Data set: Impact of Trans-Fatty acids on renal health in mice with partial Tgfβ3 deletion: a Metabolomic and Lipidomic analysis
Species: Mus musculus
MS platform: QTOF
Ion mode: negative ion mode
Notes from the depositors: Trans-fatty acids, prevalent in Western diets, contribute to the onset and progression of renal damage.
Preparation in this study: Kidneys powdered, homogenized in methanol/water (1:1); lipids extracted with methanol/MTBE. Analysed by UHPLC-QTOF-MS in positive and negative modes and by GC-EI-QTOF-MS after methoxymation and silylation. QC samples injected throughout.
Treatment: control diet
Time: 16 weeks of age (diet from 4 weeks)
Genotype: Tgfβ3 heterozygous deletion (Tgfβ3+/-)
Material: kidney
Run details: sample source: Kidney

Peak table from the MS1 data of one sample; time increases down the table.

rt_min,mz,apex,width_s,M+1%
3.80,473.164,2.8e3,8,-
3.80,579.228,2.7e3,9,-
3.80,504.182,2.4e3,9,-
3.80,578.285,2.3e3,10,-
3.80,489.208,2.2e3,9,-
3.80,961.624,2.2e3,7,-
3.80,611.257,2.1e3,10,-
3.80,492.347,1.6e3,18,-
3.80,196.038,1.5e3,7,-
3.80,700.421,1.4e3,22,-
3.80,475.228,1.3e3,6,-
3.80,646.335,1.2e3,8,-
3.80,691.206,1.2e3,18,-
3.80,568.277,1.2e3,8,-
3.81,461.214,2.6e3,5,-
3.81,674.402,2.6e3,31,33
3.81,616.283,1.6e3,11,-
3.81,621.233,1.3e3,11,-
3.81,608.255,1.2e3,27,-
3.83,676.415,3.1e3,37,-
3.83,518.163,2.0e3,7,-
3.83,574.351,1.5e3,9,-
3.83,450.299,1.5e3,9,-
3.83,506.326,1.4e3,7,-
3.85,686.406,1.6e3,13,-
3.86,437.213,3.5e3,10,34
3.86,678.396,3.4e3,14,36
3.86,588.362,1.6e3,16,-
3.86,1003.673,1.3e3,8,-
3.86,804.483,1.1e3,12,-
3.86,142.897,1.1e3,119,-
3.88,439.208,4.7e3,8,31
3.88,449.163,4.6e3,9,23
3.88,465.206,4.3e3,9,30
3.88,734.438,3.5e3,8,49
3.88,401.230,2.2e3,9,-
3.88,451.228,2.2e3,9,-
3.88,912.522,2.1e3,132,-
3.88,371.221,1.9e3,8,-
3.88,758.441,1.9e3,7,-
3.88,461.225,1.7e3,7,-
3.88,690.405,1.5e3,20,-
3.88,443.259,1.5e3,9,-
3.88,672.388,1.5e3,38,-
3.88,677.420,1.3e3,33,-
3.88,659.395,1.3e3,5,-
3.88,1047.662,1.3e3,7,-
3.90,480.182,4.8e3,7,37
3.90,389.209,4.0e3,10,29
3.90,494.160,3.6e3,10,30
3.90,466.166,3.3e3,8,-
3.90,505.205,2.9e3,9,36
3.90,680.413,2.9e3,24,39
3.90,415.135,2.8e3,8,-
3.90,347.221,2.6e3,8,-
3.90,387.214,2.5e3,8,-
3.90,704.405,2.2e3,22,52
3.90,381.173,2.1e3,7,-
3.90,484.213,2.1e3,8,44
3.90,439.135,1.7e3,6,-
3.90,446.155,1.7e3,8,-
3.90,487.232,1.6e3,12,-
3.90,516.186,1.5e3,10,-
3.90,571.095,1.4e3,9,-
3.90,544.197,1.4e3,9,-
3.90,411.213,1.3e3,5,-
3.90,742.430,1.3e3,53,-
3.90,712.416,1.2e3,39,-
3.91,479.206,2.2e3,8,-
3.91,442.165,2.1e3,8,-
3.91,409.191,1.7e3,9,-
3.91,699.307,1.6e3,18,-
3.91,534.160,1.6e3,8,-
3.91,868.498,1.3e3,77,-
3.91,632.392,1.2e3,17,-
3.93,618.217,3.3e3,11,56
3.93,620.338,3.2e3,9,36
3.93,713.284,2.9e3,14,51
3.93,730.428,2.4e3,39,47
3.93,668.287,2.4e3,16,30
3.95,736.404,1.3e3,7,-
3.96,746.458,2.7e3,14,48
3.96,644.391,1.9e3,22,-
3.98,586.352,1.6e3,32,-
3.98,751.412,1.2e3,15,-
4.00,749.391,3.1e3,13,-
4.00,679.433,1.4e3,22,-
4.00,913.524,1.3e3,125,-
4.01,349.242,1.4e3,10,-
4.03,688.416,2.3e3,48,-
4.06,409.273,5.7e3,23,-
4.06,762.451,2.2e3,69,46
4.06,165.041,1.2e3,14,-
4.08,678.429,3.0e3,22,-
4.08,198.966,2.5e3,154,-
4.08,888.520,1.9e3,99,-
4.08,689.420,1.2e3,31,-
4.10,299.937,2.1e3,23,-
4.10,577.086,1.5e3,131,45
4.10,413.003,1.4e3,156,-
4.10,616.363,1.4e3,23,-
4.10,433.965,1.2e3,25,-
4.11,763.405,1.4e3,9,65
4.13,385.982,3.7e3,30,-
4.13,692.414,3.0e3,16,46
4.13,638.365,2.3e3,41,-
4.13,374.956,1.3e3,22,-
4.15,664.348,5.3e3,16,33
4.15,410.276,1.8e3,19,-
4.16,650.368,3.3e3,25,35
4.16,430.006,1.8e3,25,-
4.16,357.028,1.5e3,22,-
4.16,282.012,1.4e3,22,-
4.16,295.993,1.3e3,23,-
4.16,211.021,1.3e3,21,-
4.18,532.021,4.9e3,28,50
4.18,255.011,4.8e3,26,-
4.18,506.325,3.6e3,10,29
4.18,460.002,2.3e3,24,-
4.18,622.365,1.8e3,21,-
4.18,330.031,1.4e3,22,-
4.20,694.415,2.5e3,12,42
4.20,328.957,2.2e3,24,30
4.20,596.012,1.2e3,22,-
4.20,311.962,1.2e3,21,-
4.20,225.004,1.2e3,28,-
4.21,429.047,2.1e3,26,39
4.21,181.927,1.5e3,23,-
4.21,521.994,1.3e3,22,-
4.23,373.955,4.7e3,24,-
4.23,890.534,2.7e3,110,-
4.23,800.471,2.5e3,51,-
4.23,834.502,1.6e3,119,-
4.25,922.553,1.1e3,57,-
4.26,732.444,2.8e3,27,-
4.26,678.398,1.5e3,11,-
4.26,503.067,1.5e3,25,-
4.28,604.362,5.6e3,13,39
4.28,447.978,2.8e3,24,-
4.28,339.988,2.4e3,27,-
4.28,534.021,1.7e3,151,-
4.28,891.537,1.5e3,86,-
4.28,434.295,1.5e3,9,-
4.28,403.049,1.4e3,24,-
4.30,252.997,5.0e3,25,-
4.30,270.971,4.0e3,137,-
4.30,375.952,2.1e3,22,-
4.30,355.987,1.3e3,24,-
4.31,674.369,2.8e3,24,-
4.31,778.485,2.2e3,24,-
4.31,614.383,1.3e3,16,-
4.31,803.489,1.2e3,72,-
4.33,708.412,2.2e3,21,49
4.33,299.260,2.1e3,10,-
4.33,801.476,1.2e3,63,-
4.35,491.245,1.3e3,19,-
4.36,144.897,1.6e3,302,-
4.36,520.198,1.6e3,16,-
4.36,876.536,1.3e3,31,-
4.38,694.427,3.2e3,16,36
4.38,469.151,2.3e3,12,-
4.38,668.394,1.8e3,51,48
4.38,892.542,1.7e3,117,52
4.38,384.162,1.7e3,9,-
4.38,744.446,1.6e3,43,-
4.38,963.511,1.5e3,40,57
4.38,678.419,1.4e3,10,-
4.38,438.131,1.4e3,7,-
4.38,765.421,1.3e3,13,69
4.38,648.355,1.3e3,7,-
4.40,601.443,5.0e3,8,32
4.40,323.221,4.9e3,9,-
4.40,481.206,4.7e3,13,36
4.40,377.229,4.4e3,9,22
4.40,391.135,4.3e3,13,-
4.40,627.442,4.2e3,9,39
4.40,642.413,4.1e3,8,46
4.40,363.214,4.0e3,11,-
4.40,611.398,3.9e3,8,-
4.40,422.153,3.9e3,11,33
4.40,357.172,3.6e3,12,-
4.40,455.207,3.6e3,13,32
4.40,385.191,3.4e3,11,-
4.40,467.191,3.2e3,13,29
4.40,441.192,2.8e3,10,-
4.40,510.159,2.7e3,12,37
4.40,691.439,2.4e3,8,-
4.40,356.166,2.1e3,9,-
4.40,453.210,1.9e3,10,-
4.40,492.186,1.8e3,17,-
4.40,613.463,1.8e3,6,-
4.40,563.089,1.8e3,15,-
4.40,613.396,1.8e3,9,-
4.40,500.169,1.7e3,10,-
4.40,702.430,1.7e3,50,59
4.40,393.133,1.6e3,11,-
4.40,496.144,1.5e3,12,-
4.40,757.329,1.4e3,7,-
4.40,515.147,1.4e3,13,-
4.40,670.442,1.4e3,4,-
4.40,369.213,1.4e3,11,-
4.40,646.371,1.3e3,19,-
4.40,399.169,1.3e3,10,-
4.40,514.146,1.3e3,12,-
4.40,868.514,1.2e3,86,-
4.40,299.026,1.2e3,150,-
4.40,464.155,1.2e3,10,-
4.40,355.161,1.2e3,5,-
4.41,580.362,5.5e3,13,37
4.41,460.213,5.3e3,13,27
4.41,418.165,5.0e3,9,27
4.41,442.167,4.8e3,9,39
4.41,436.133,3.0e3,12,-
4.41,547.095,2.5e3,11,32
4.41,599.447,2.0e3,7,-
4.41,431.260,1.9e3,14,-
4.41,430.188,1.7e3,9,-
4.41,531.122,1.7e3,11,-
4.41,548.335,1.6e3,9,-
4.41,549.104,1.5e3,12,-
4.41,467.223,1.5e3,10,-
4.41,450.184,1.4e3,14,-
4.41,605.128,1.3e3,11,-
4.41,381.106,1.2e3,13,-
4.41,631.079,1.2e3,12,-
4.43,518.091,2.4e3,12,42
4.43,313.183,2.2e3,12,-
4.43,437.232,1.9e3,17,-
4.43,166.995,1.6e3,403,-
4.43,347.144,1.5e3,11,-
4.43,677.424,1.2e3,7,-
4.43,608.358,1.2e3,9,-
4.43,405.258,1.2e3,4,-
4.43,405.160,1.2e3,9,-
4.45,594.217,3.7e3,20,44
4.45,148.901,2.0e3,32,-
4.45,392.137,1.3e3,10,-
4.46,146.899,2.4e3,147,-
4.46,870.511,1.2e3,181,-
4.48,644.393,1.9e3,14,-
4.48,637.391,1.2e3,10,-
4.50,463.231,2.0e3,20,-
4.50,305.248,1.7e3,8,-
4.50,704.434,1.2e3,22,-
4.50,435.289,1.1e3,18,-
4.51,650.400,2.3e3,12,35
4.51,965.525,1.4e3,71,-
4.53,967.538,1.3e3,66,-
4.55,916.553,3.7e3,160,-
4.56,248.081,1.3e3,8,-
4.58,642.380,1.4e3,16,-
4.60,827.491,1.3e3,149,-
4.60,494.325,1.3e3,11,-
4.61,632.387,1.4e3,33,-
4.61,532.303,1.3e3,10,-
4.61,853.560,1.2e3,22,-
4.63,638.395,1.3e3,27,-
4.65,329.249,3.9e3,10,31
4.65,718.429,2.4e3,34,-
4.65,181.927,1.3e3,20,-
4.66,670.424,1.8e3,23,-
4.66,716.416,1.7e3,17,-
4.66,180.918,1.3e3,28,-
4.66,596.012,1.1e3,25,-
4.68,502.224,5.7e3,10,27
4.68,720.442,1.6e3,32,-
4.70,466.329,2.6e3,12,-
4.70,328.957,1.9e3,20,-
4.70,804.499,1.2e3,112,-
4.71,226.998,2.6e3,25,-
4.71,473.278,2.4e3,17,-
4.71,917.558,2.0e3,177,-
4.71,688.383,1.4e3,17,-
4.73,373.955,4.5e3,21,31
4.73,429.048,2.4e3,23,35
4.73,430.006,1.6e3,23,42
4.73,311.962,1.4e3,41,-
4.75,447.977,2.7e3,21,36
4.75,918.566,2.3e3,160,-
4.75,577.085,1.6e3,24,59
4.75,357.027,1.3e3,22,-
4.75,789.421,1.3e3,15,-
4.75,330.031,1.2e3,25,-
4.75,413.003,1.2e3,24,-
4.76,582.378,3.7e3,15,-
4.76,356.030,2.1e3,24,-
4.76,282.011,1.3e3,21,-
4.76,403.048,1.2e3,23,-
4.78,852.503,1.6e3,102,-
4.78,355.988,1.2e3,21,-
4.78,433.965,1.2e3,24,-
4.78,521.994,1.2e3,21,-
4.80,828.503,4.2e3,126,48
4.80,471.333,2.1e3,13,-
4.80,503.067,1.7e3,26,48
4.80,948.551,1.2e3,18,-
4.80,716.447,1.1e3,4,-
4.81,644.393,4.1e3,11,42
4.81,563.316,1.7e3,9,-
4.81,583.382,1.3e3,19,-
4.83,947.516,1.5e3,64,-
4.85,590.347,1.5e3,17,-
4.88,620.232,3.3e3,18,53
4.88,852.554,2.4e3,43,-
4.88,660.388,1.6e3,18,-
4.88,682.412,1.4e3,17,-
4.88,589.105,1.4e3,13,-
4.88,152.901,1.3e3,114,-
4.90,391.224,4.6e3,10,25
4.90,417.151,4.4e3,10,-
4.90,507.221,4.0e3,11,35
4.90,349.237,3.8e3,12,-
4.90,448.169,3.3e3,9,35
4.90,411.206,3.2e3,12,29
4.90,468.183,3.2e3,12,42
4.90,444.181,3.1e3,11,26
4.90,389.229,2.8e3,10,-
4.90,462.148,2.4e3,10,-
4.90,679.473,2.1e3,7,57
4.90,653.474,2.0e3,7,-
4.90,694.444,1.8e3,8,55
4.90,710.439,1.7e3,32,49
4.90,663.429,1.7e3,9,67
4.90,463.247,1.4e3,14,-
4.90,526.184,1.3e3,14,-
4.90,474.191,1.2e3,51,-
4.90,373.160,1.2e3,8,-
4.90,694.251,1.1e3,12,-
4.91,708.427,3.3e3,8,58
4.91,403.244,2.6e3,9,-
4.91,383.189,2.3e3,10,-
4.91,467.207,1.8e3,10,-
4.91,949.531,1.8e3,69,69
4.91,573.110,1.8e3,12,-
4.91,544.107,1.7e3,11,-
4.91,676.418,1.6e3,16,-
4.91,382.182,1.5e3,12,-
4.91,557.137,1.5e3,12,-
4.91,522.160,1.4e3,11,-
4.91,541.162,1.1e3,12,-
4.93,486.229,3.6e3,9,33
4.93,481.221,2.6e3,11,-
4.93,536.175,2.2e3,11,43
4.93,495.167,2.0e3,13,-
4.93,477.305,1.9e3,12,-
4.93,489.248,1.8e3,16,-
4.93,546.214,1.8e3,12,-
4.93,853.555,1.3e3,36,-
4.93,419.152,1.3e3,5,-
4.93,410.177,1.2e3,11,-
4.95,518.200,1.6e3,14,49
4.95,797.551,1.3e3,10,-
4.95,575.121,1.2e3,13,-
4.95,431.176,1.2e3,7,-
4.96,738.473,3.3e3,8,52
4.96,570.208,2.9e3,12,36
4.96,533.306,1.7e3,13,-
4.96,756.449,1.3e3,39,-
4.96,806.464,1.2e3,7,-
4.98,447.271,5.2e3,10,26
4.98,535.303,4.7e3,11,34
4.98,445.274,2.0e3,8,-
4.98,547.321,1.5e3,11,-
4.98,590.254,1.3e3,10,-
5.00,580.226,3.0e3,15,32
5.00,482.166,2.3e3,10,-
5.00,554.383,2.1e3,20,38
5.00,500.228,1.8e3,9,-
5.00,484.163,1.6e3,10,-
5.00,299.259,1.6e3,12,-
5.00,700.387,1.4e3,27,-
5.00,459.290,1.2e3,10,-
5.01,848.525,2.3e3,76,-
5.01,888.507,1.3e3,25,-
5.03,728.449,1.6e3,37,-
5.03,862.518,1.6e3,68,-
5.03,744.446,1.2e3,29,-
5.03,891.516,1.1e3,10,-
5.06,951.544,1.4e3,58,-
5.08,656.394,5.5e3,16,42
5.08,789.420,1.6e3,14,49
5.08,847.518,1.4e3,135,-
5.10,845.508,1.5e3,44,-
5.11,849.525,1.2e3,63,-
5.13,646.409,2.9e3,13,47
5.13,852.550,1.9e3,15,-
5.15,734.458,1.2e3,27,-
5.16,501.343,1.2e3,16,-
5.21,786.491,3.6e3,75,-
5.21,718.463,2.0e3,20,45
5.21,331.264,1.4e3,10,-
5.21,180.918,1.4e3,72,-
5.23,906.555,1.8e3,25,-
5.23,803.435,1.3e3,13,55
5.25,878.562,1.5e3,81,-
5.25,401.975,1.2e3,24,-
5.26,262.912,1.2e3,154,-
5.30,147.965,2.3e3,78,-
5.30,787.495,1.7e3,77,-
5.30,854.515,1.4e3,165,-
